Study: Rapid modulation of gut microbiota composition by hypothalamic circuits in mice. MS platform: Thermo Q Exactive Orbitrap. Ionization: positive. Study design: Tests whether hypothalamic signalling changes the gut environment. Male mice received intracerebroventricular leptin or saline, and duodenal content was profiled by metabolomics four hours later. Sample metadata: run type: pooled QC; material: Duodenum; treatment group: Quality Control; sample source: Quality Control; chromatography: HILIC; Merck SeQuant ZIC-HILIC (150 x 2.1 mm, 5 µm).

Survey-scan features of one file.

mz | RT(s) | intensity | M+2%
201.1233 | 69 | 8.0e5 | -
215.1389 | 69 | 7.8e5 | -
136.1121 | 69 | 3.5e5 | -
144.1019 | 69 | 2.4e5 | -
192.1382 | 69 | 1.2e5 | -
192.1747 | 69 | 6.1e4 | -
110.0601 | 69 | 5.4e4 | -
159.1240 | 69 | 5.2e4 | -
86.0235 | 69 | 4.6e4 | -
88.0393 | 72 | 9.3e5 | -
114.0914 | 72 | 2.3e5 | -
217.1181 | 72 | 1.9e5 | -
150.0913 | 72 | 1.6e5 | -
296.1350 | 72 | 1.3e5 | -
130.0612 | 72 | 1.2e5 | -
169.1335 | 72 | 6.7e4 | -
164.1433 | 72 | 4.4e4 | -
170.0964 | 72 | 4.2e4 | -
146.0964 | 76 | 4.0e5 | -
516.2988 | 76 | 3.8e5 | -
71.0605 | 76 | 2.8e5 | -
174.1277 | 76 | 2.6e5 | -
123.0853 | 76 | 2.5e5 | -
268.1904 | 76 | 1.8e5 | -
480.2777 | 76 | 1.3e5 | -
108.0808 | 76 | 1.2e5 | -
638.3459 | 76 | 1.1e5 | -
111.0917 | 76 | 9.9e4 | -
294.2273 | 76 | 7.2e4 | -
116.1070 | 76 | 4.4e4 | -
158.0964 | 79 | 8.6e5 | -
228.1592 | 79 | 4.5e5 | -
60.0811 | 79 | 3.8e5 | -
212.1643 | 79 | 3.7e5 | -
180.1017 | 79 | 3.4e5 | -
227.1387 | 79 | 3.4e5 | -
126.0913 | 79 | 1.9e5 | -
371.2424 | 79 | 1.9e5 | -
339.2526 | 79 | 1.4e5 | -
389.2531 | 79 | 1.2e5 | -
375.2737 | 79 | 1.2e5 | -
80.0495 | 79 | 1.2e5 | -
196.0967 | 79 | 1.2e5 | -
214.1437 | 79 | 1.1e5 | -
321.2416 | 79 | 7.0e4 | -
164.1071 | 79 | 6.0e4 | -
387.2376 | 79 | 5.8e4 | -
75.0998 | 79 | 4.9e4 | -
130.1226 | 79 | 4.7e4 | -
106.0685 | 79 | 3.4e4 | -
136.0756 | 79 | 3.2e4 | -
138.0662 | 79 | 3.2e4 | -
242.1384 | 82 | 1.1e6 | -
245.0952 | 82 | 6.8e5 | -
256.1541 | 82 | 3.7e5 | -
230.1385 | 82 | 2.6e5 | -
174.1125 | 82 | 2.1e5 | -
268.1540 | 82 | 2.0e5 | -
287.1961 | 82 | 1.7e5 | -
108.0575 | 82 | 1.1e5 | -
144.0807 | 82 | 1.0e5 | -
172.0967 | 82 | 8.4e4 | -
95.0562 | 82 | 3.6e4 | -
80.0369 | 82 | 3.1e4 | -
563.2647 | 86 | 3.5e5 | -
64.0160 | 86 | 3.3e5 | -
346.1789 | 86 | 2.6e5 | -
186.1125 | 86 | 2.3e5 | -
83.0406 | 86 | 1.3e5 | -
342.2383 | 89 | 1.4e6 | -
239.1486 | 89 | 1.4e6 | -
245.1494 | 89 | 1.3e6 | -
424.3053 | 89 | 1.2e6 | -
356.2537 | 89 | 7.6e5 | -
160.0968 | 89 | 7.3e5 | -
372.2487 | 89 | 5.9e5 | -
300.2013 | 89 | 5.6e5 | -
358.1789 | 89 | 5.5e5 | -
360.1946 | 89 | 5.3e5 | -
482.3474 | 89 | 4.8e5 | -
231.1338 | 89 | 4.5e5 | -
273.1805 | 89 | 3.8e5 | -
212.1280 | 89 | 3.7e5 | -
258.1697 | 89 | 3.4e5 | -
146.0812 | 89 | 2.2e5 | -
176.0375 | 89 | 2.1e5 | -
158.0812 | 89 | 1.7e5 | -
299.1387 | 89 | 1.5e5 | -
182.0812 | 89 | 9.0e4 | -
142.0862 | 89 | 9.0e4 | -
164.0376 | 89 | 8.0e4 | -
203.1390 | 89 | 6.9e4 | -
131.0815 | 89 | 6.3e4 | -
140.0706 | 89 | 5.7e4 | -
164.0817 | 92 | 1.3e6 | -
112.0757 | 92 | 1.2e6 | -
279.1370 | 92 | 1.2e6 | -
79.0413 | 92 | 9.8e5 | -
149.0743 | 92 | 8.3e5 | -
344.2276 | 92 | 6.8e5 | -
328.2226 | 92 | 5.2e5 | -
132.0655 | 92 | 4.2e5 | -
358.2331 | 92 | 3.3e5 | -
243.1700 | 92 | 3.2e5 | -
115.0501 | 92 | 2.8e5 | -
358.2772 | 92 | 1.2e5 | -
92.0021 | 92 | 1.2e5 | -
83.0520 | 92 | 6.0e4 | -
314.2070 | 95 | 7.4e5 | -
217.1182 | 95 | 2.9e5 | -
401.2386 | 95 | 2.9e5 | -
325.2119 | 95 | 2.7e5 | -
443.2863 | 95 | 2.4e5 | -
89.0709 | 95 | 5.8e4 | -
246.1521 | 98 | 1.1e6 | -
385.2441 | 98 | 6.1e5 | -
152.1070 | 98 | 5.1e5 | -
302.1708 | 98 | 3.4e5 | -
401.1849 | 98 | 2.8e5 | -
250.1592 | 98 | 2.4e5 | -
170.1175 | 98 | 2.3e5 | -
802.6766 | 98 | 1.2e5 | -
406.2330 | 98 | 1.1e5 | -
274.1648 | 98 | 6.8e4 | -
357.1112 | 102 | 1.3e6 | -
187.1077 | 102 | 9.3e5 | -
256.1025 | 102 | 9.2e5 | -
427.2913 | 102 | 8.8e5 | -
533.3256 | 102 | 7.7e5 | -
404.2276 | 102 | 7.2e5 | -
417.2163 | 102 | 6.1e5 | -
388.2538 | 102 | 4.3e5 | -
193.1587 | 102 | 4.2e5 | -
227.1753 | 102 | 4.2e5 | -
208.0638 | 102 | 3.1e5 | -
83.0400 | 102 | 2.4e5 | -
373.2217 | 102 | 2.1e5 | -
232.1365 | 102 | 1.8e5 | -
459.2266 | 102 | 1.5e5 | -
229.1545 | 102 | 1.4e5 | -
445.2652 | 102 | 1.2e5 | -
83.0811 | 102 | 9.4e4 | -
135.1168 | 102 | 9.1e4 | -
387.2234 | 102 | 7.8e4 | -
318.1733 | 102 | 6.0e4 | -
85.0669 | 102 | 5.5e4 | -
181.0719 | 102 | 4.0e4 | -
198.1125 | 105 | 3.8e5 | -
484.3630 | 105 | 3.2e5 | -
67.0418 | 105 | 2.9e5 | -
348.1582 | 105 | 1.8e5 | -
178.1226 | 105 | 4.5e4 | -
261.1443 | 108 | 1.0e6 | -
346.1968 | 108 | 1.0e6 | -
376.1532 | 108 | 9.4e5 | -
154.0498 | 108 | 7.2e5 | -
178.0896 | 108 | 3.6e5 | -
432.2801 | 108 | 3.4e5 | -
290.1165 | 108 | 2.2e5 | -
243.1337 | 108 | 1.1e5 | -
314.1707 | 108 | 5.7e4 | -
110.0600 | 108 | 4.9e4 | -
517.3022 | 108 | 4.2e4 | -
184.0968 | 112 | 7.8e5 | -
245.1493 | 112 | 3.6e5 | -
127.0866 | 112 | 2.2e5 | -
227.1388 | 112 | 2.1e5 | -
390.2350 | 112 | 1.9e5 | -
272.1311 | 112 | 1.2e5 | -
316.1321 | 112 | 1.2e5 | -
416.2103 | 112 | 9.8e4 | -
390.1687 | 112 | 8.8e4 | -
102.0549 | 112 | 7.7e4 | -
214.1073 | 112 | 7.6e4 | -
127.0502 | 112 | 6.1e4 | -
446.2377 | 112 | 5.2e4 | -
167.0815 | 112 | 4.8e4 | -
145.1084 | 112 | 3.9e4 | -
373.2077 | 115 | 1.2e6 | -
330.2019 | 115 | 1.2e6 | -
291.1547 | 115 | 7.6e5 | -
176.0376 | 115 | 6.8e5 | -
277.1215 | 115 | 4.3e5 | -
114.0551 | 115 | 4.3e5 | -
316.1863 | 115 | 3.7e5 | -
234.1850 | 115 | 3.1e5 | -
130.0611 | 115 | 2.9e5 | -
224.0764 | 115 | 2.7e5 | -
194.0968 | 115 | 2.5e5 | -
218.1210 | 115 | 2.5e5 | -
358.1967 | 115 | 2.4e5 | -
295.0777 | 115 | 2.1e5 | -
141.1134 | 115 | 1.9e5 | -
290.1417 | 115 | 1.9e5 | -
247.1286 | 115 | 1.7e5 | -
444.2226 | 115 | 1.5e5 | -
413.2389 | 115 | 1.5e5 | -
362.1376 | 115 | 1.5e5 | -
501.3355 | 115 | 1.4e5 | -
199.1077 | 115 | 1.4e5 | -
